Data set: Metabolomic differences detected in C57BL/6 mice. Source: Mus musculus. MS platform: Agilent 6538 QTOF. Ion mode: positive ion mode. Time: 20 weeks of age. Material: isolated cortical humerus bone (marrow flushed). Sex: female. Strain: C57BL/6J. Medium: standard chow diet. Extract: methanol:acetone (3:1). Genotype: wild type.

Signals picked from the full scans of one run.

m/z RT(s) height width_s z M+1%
171.182 1368 1.3e3 33 - -
104.104 1369 5.5e3 95 - -
777.799 1369 3.0e3 57 - -
709.819 1369 3.0e3 23 - -
462.870 1369 2.2e3 23 - -
913.775 1369 2.2e3 109 - -
684.795 1369 2.2e3 74 - -
752.776 1369 2.0e3 19 - -
616.804 1369 1.9e3 46 - -
844.788 1369 1.8e3 49 - -
940.777 1369 1.7e3 12 - -
447.894 1371 3.7e3 29 - -
682.794 1371 3.2e3 76 - -
845.789 1371 2.5e3 69 - -
761.829 1371 2.3e3 34 - -
1049.754 1371 1.6e3 27 - -
928.731 1371 1.4e3 25 - -
354.892 1372 3.0e3 46 - -
295.147 1372 2.7e3 35 - -
228.949 1372 1.9e3 38 - -
337.097 1372 1.6e3 60 - -
802.788 1373 2.2e3 14 - -
369.258 1373 2.0e3 10 - -
996.727 1373 1.7e3 52 - -
600.835 1373 1.7e3 12 - -
860.747 1373 1.6e3 76 - -
794.796 1373 1.5e3 18 - -
268.257 1375 2.1e3 84 - -
980.756 1375 1.8e3 86 - -
149.110 1375 1.6e3 35 - -
871.801 1375 1.4e3 54 - -
311.002 1375 1.4e3 18 - -
228.265 1375 1.3e3 7 - -
1075.756 1375 1.3e3 35 - -
166.133 1376 7.3e3 18 - -
530.855 1376 3.7e3 71 - -
752.785 1376 2.2e3 16 - -
888.756 1376 2.1e3 61 - -
820.772 1376 2.0e3 40 - -
736.849 1376 1.7e3 37 - -
333.144 1376 1.3e3 23 - -
139.104 1377 7.8e3 12 - -
625.854 1377 2.5e3 63 - -
161.013 1377 2.3e3 12 - -
557.874 1377 1.9e3 25 - -
240.224 1377 1.9e3 8 - -
956.746 1377 1.8e3 56 - -
1116.734 1377 1.8e3 105 - -
792.758 1377 1.7e3 18 - -
955.758 1377 1.3e3 41 - -
1185.731 1377 1.3e3 7 - -
422.875 1379 4.1e3 112 - -
175.118 1379 2.1e3 14 - -
912.771 1379 1.8e3 93 - -
1252.715 1379 1.4e3 22 - -
1132.694 1379 1.4e3 19 1 53
616.813 1379 1.4e3 11 - -
1064.708 1379 1.4e3 56 - -
819.776 1379 1.3e3 22 - -
598.842 1380 4.8e3 87 - -
666.822 1380 3.0e3 91 - -
1006.757 1380 2.9e3 90 - -
693.843 1380 2.5e3 53 - -
610.902 1380 1.7e3 25 - -
928.741 1380 1.6e3 7 - -
1033.777 1380 1.5e3 15 - -
886.759 1381 3.0e3 44 - -
410.847 1381 3.0e3 14 - -
651.855 1381 3.0e3 123 - -
954.745 1381 2.3e3 68 - -
462.862 1381 2.1e3 41 - -
703.855 1381 1.8e3 26 - -
1024.730 1381 1.6e3 45 - -
204.058 1381 1.5e3 41 - -
146.978 1383 2.9e3 10 - -
922.800 1383 2.6e3 84 - -
404.905 1384 8.1e3 5 - -
478.838 1384 2.8e3 61 - -
1090.719 1384 1.9e3 42 - -
240.230 1384 1.4e3 12 - -
1253.710 1384 1.4e3 60 - -
233.072 1384 1.4e3 15 - -
120.983 1386 7.6e3 30 - -
186.907 1386 1.7e3 16 - -
1048.744 1386 1.7e3 80 - -
928.729 1386 1.4e3 46 - -
499.901 1386 1.3e3 18 - -
447.283 1386 1.3e3 27 - -
983.756 1386 1.3e3 15 - -
305.154 1387 6.0e3 33 - -
818.770 1387 2.7e3 82 - -
546.823 1387 2.6e3 76 - -
718.845 1387 1.8e3 44 - -
153.116 1387 1.4e3 20 - -
882.847 1387 1.3e3 7 - -
734.812 1388 2.9e3 48 - -
897.797 1388 2.0e3 89 - -
1152.757 1388 1.8e3 22 - -
1184.721 1388 1.4e3 38 1 84
522.594 1388 1.3e3 14 - -
